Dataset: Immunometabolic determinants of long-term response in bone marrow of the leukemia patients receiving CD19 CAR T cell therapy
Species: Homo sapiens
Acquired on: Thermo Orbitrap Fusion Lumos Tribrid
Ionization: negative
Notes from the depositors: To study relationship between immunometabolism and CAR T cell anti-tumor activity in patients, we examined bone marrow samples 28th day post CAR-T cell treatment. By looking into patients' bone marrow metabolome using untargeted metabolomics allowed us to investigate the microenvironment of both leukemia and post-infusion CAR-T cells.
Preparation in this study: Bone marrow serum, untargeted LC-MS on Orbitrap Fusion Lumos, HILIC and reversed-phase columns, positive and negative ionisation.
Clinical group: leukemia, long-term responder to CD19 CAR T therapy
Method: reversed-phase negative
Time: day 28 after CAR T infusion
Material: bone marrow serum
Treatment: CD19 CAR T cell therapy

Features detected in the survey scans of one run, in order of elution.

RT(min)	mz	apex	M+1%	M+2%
6.86	558.100	2.4e5	-	-
6.86	351.112	2.0e5	-	-
6.89	233.013	3.5e5	-	-
6.89	855.317	2.1e5	-	-
6.93	202.108	2.8e5	-	-
6.95	145.931	7.3e5	-	-
6.95	255.135	2.2e5	-	-
6.96	243.160	7.4e5	14	-
6.96	349.077	3.8e5	-	-
6.96	386.067	2.9e5	27	-
6.97	185.082	3.4e5	-	-
6.97	599.252	2.0e5	-	-
6.98	325.096	1.1e6	16	-
6.98	462.025	4.3e5	-	-
6.98	165.056	1.3e6	10	-
6.98	679.780	1.2e6	71	-
7.00	206.082	3.9e5	-	-
7.00	207.086	3.9e5	-	-
7.02	217.108	1.0e6	11	-
7.02	317.114	9.1e5	19	-
7.02	239.903	5.6e5	-	-
7.02	273.124	3.0e5	-	-
7.02	273.171	2.3e5	-	-
7.02	653.137	2.2e5	-	-
7.02	134.895	2.1e5	-	-
7.04	672.245	1.1e6	68	-
7.04	211.098	5.1e5	-	-
7.04	1323.512	4.2e5	73	30
7.04	687.710	3.1e5	71	-
7.04	692.218	2.3e5	-	-
7.04	277.069	2.1e5	-	-
7.05	289.166	2.3e5	-	-
7.06	115.921	3.5e5	-	-
7.07	471.151	1.1e6	27	-
7.08	236.093	4.9e5	-	-
7.08	476.161	3.1e5	-	-
7.08	245.093	2.2e5	-	-
7.09	272.054	6.7e5	12	-
7.09	307.116	4.6e5	-	-
7.09	530.207	4.5e5	-	-
7.09	127.076	3.9e5	-	-
7.09	158.061	3.6e5	-	-
7.09	241.145	2.2e5	-	-
7.10	243.124	1.0e6	-	-
7.10	261.134	4.4e5	-	-
7.10	519.151	2.4e5	-	-
7.11	470.138	9.1e5	-	-
7.11	707.763	9.0e5	-	-
7.11	723.228	2.0e5	-	-
7.11	229.108	2.0e5	-	-
7.12	130.993	5.0e5	-	-
7.12	271.155	2.7e5	-	-
7.12	200.129	2.0e5	-	-
7.13	197.082	1.1e6	-	-
7.13	359.125	3.7e5	-	-
7.14	279.018	2.6e5	-	-
7.14	289.166	2.5e5	-	-
7.14	100.934	2.5e5	-	-
7.14	144.923	2.1e5	-	-
7.14	708.256	9.4e5	59	-
7.14	317.114	8.2e5	19	-
7.14	158.979	4.4e5	-	-
7.14	425.146	3.0e5	-	-
7.14	231.124	2.7e5	-	-
7.14	1395.534	2.2e5	-	-
7.14	719.246	2.2e5	-	-
7.14	723.725	2.1e5	98	-
7.14	230.956	2.1e5	-	-
7.15	485.167	1.1e6	25	-
7.15	429.159	5.4e5	18	-
7.15	141.092	2.8e5	-	-
7.16	243.077	2.1e5	-	-
7.17	241.108	1.2e6	12	-
7.17	617.209	2.2e5	-	-
7.18	273.124	4.0e5	-	-
7.18	255.114	3.8e5	-	-
7.18	123.045	2.0e5	-	-
7.19	245.049	3.0e5	-	-
7.20	199.098	2.4e5	-	-
7.20	233.931	2.1e5	-	-
7.21	151.071	6.4e5	-	-
7.21	287.150	5.0e5	-	-
7.21	121.044	3.7e5	-	-
7.21	194.989	3.5e5	-	-
7.21	343.140	2.9e5	-	-
7.22	644.194	1.3e6	72	-
7.22	639.720	1.2e6	61	-
7.22	1258.463	7.6e5	63	26
7.22	636.712	6.7e5	68	-
7.22	173.082	4.3e5	-	-
7.22	647.703	3.8e5	100	-
7.22	659.693	3.3e5	-	-
7.22	655.185	3.2e5	87	-
7.22	137.388	2.0e5	-	-
7.23	543.281	6.8e5	-	-
7.23	152.997	2.6e5	-	-
7.24	384.047	4.5e5	-	-
7.25	212.129	2.3e5	-	-
7.27	621.181	2.8e5	-	-
7.27	360.239	2.2e5	-	-
7.28	267.121	4.4e5	-	-
7.28	144.046	4.3e5	-	-
7.28	227.129	2.1e5	-	-
7.29	209.080	5.2e5	-	-
7.29	125.097	2.4e5	-	-
7.30	330.175	2.1e5	-	-
7.31	273.124	3.6e5	-	-
7.31	255.114	3.3e5	-	-
7.31	317.114	2.7e5	-	-
7.31	499.086	2.5e5	-	-
7.31	189.113	2.1e5	-	-
7.32	339.076	7.5e5	13	-
7.32	507.114	2.4e5	-	-
7.32	345.156	2.6e5	-	-
7.32	542.269	2.6e5	-	-
7.32	494.193	2.2e5	-	-
7.33	819.203	5.2e5	34	-
7.34	260.988	3.9e5	-	-
7.35	375.022	9.9e5	20	-
7.35	316.965	7.1e5	14	-
7.35	340.945	6.3e5	16	13
7.35	458.974	5.8e5	18	-
7.35	600.983	5.4e5	23	-
7.35	179.883	5.4e5	-	-
7.35	266.964	5.1e5	-	-
7.35	802.130	5.0e5	36	29
7.35	807.085	4.8e5	36	23
7.35	392.048	4.0e5	21	-
7.35	616.956	3.1e5	30	69
7.35	624.964	3.0e5	46	30
7.35	412.978	3.0e5	-	-
7.35	297.978	3.0e5	-	-
7.35	474.946	2.9e5	24	60
7.35	482.954	2.9e5	31	-
7.35	332.938	2.7e5	-	-
7.35	812.041	2.4e5	-	-
7.35	491.949	2.3e5	-	-
7.35	420.080	2.0e5	-	-
7.36	607.000	1.1e6	25	13
7.36	269.151	5.6e5	17	-
7.36	186.655	3.3e5	-	-
7.36	816.996	3.1e5	32	31
7.36	377.935	2.6e5	-	-
7.36	439.161	2.3e5	-	-
7.36	464.991	2.1e5	-	-
7.37	592.065	4.8e5	-	-
7.37	450.056	3.7e5	-	-
7.38	539.250	3.7e5	-	-
7.38	244.966	3.1e5	-	-
7.39	729.280	3.6e5	38	-
7.39	369.156	3.2e5	-	-
7.40	557.061	3.3e5	27	-
7.40	199.134	3.1e5	-	-
7.40	321.156	2.5e5	-	-
7.41	207.012	3.1e5	-	-
7.41	273.171	3.0e5	-	-
7.41	265.106	2.6e5	-	-
7.41	629.119	2.2e5	-	-
7.42	331.130	2.3e5	-	-
7.43	227.093	4.4e5	-	-
7.45	200.933	2.1e5	-	-
7.46	653.171	4.4e5	30	-
7.46	248.919	2.2e5	-	-
7.46	617.209	2.1e5	-	-
7.46	187.098	2.0e5	-	-
7.48	151.076	3.6e5	-	-
7.48	453.177	2.1e5	-	-
7.49	615.103	5.3e5	28	-
7.49	129.056	5.2e5	-	-
7.49	165.092	3.4e5	-	-
7.50	875.355	1.3e6	45	-
7.50	1051.387	8.5e5	59	-
7.50	138.020	4.5e5	-	-
7.51	214.145	5.1e5	-	-
7.51	287.150	4.3e5	14	-
7.52	245.139	8.6e5	-	-
7.52	543.281	4.8e5	31	-
7.53	213.032	4.5e5	-	-
7.53	321.156	2.1e5	-	-
7.54	271.155	2.3e5	-	-
7.55	137.024	5.7e5	10	-
7.55	329.191	3.2e5	-	-
7.56	541.266	1.2e6	30	-
7.56	145.087	4.4e5	-	-
7.56	617.209	2.1e5	-	-
7.57	629.119	3.2e5	34	-
7.59	385.169	1.3e6	18	7
7.59	502.177	4.7e5	-	-
7.60	331.130	3.5e5	-	-
7.61	206.973	4.1e5	-	-
7.61	158.979	3.6e5	-	-
7.61	162.999	3.2e5	-	-
7.62	313.120	3.4e5	-	-
7.62	233.931	2.1e5	-	-
7.63	403.104	7.0e5	-	-
7.63	142.993	2.7e5	-	-
7.64	226.995	6.9e5	-	-
7.64	308.085	2.7e5	-	-
7.64	225.897	2.6e5	-	-
7.65	206.989	5.2e5	-	-
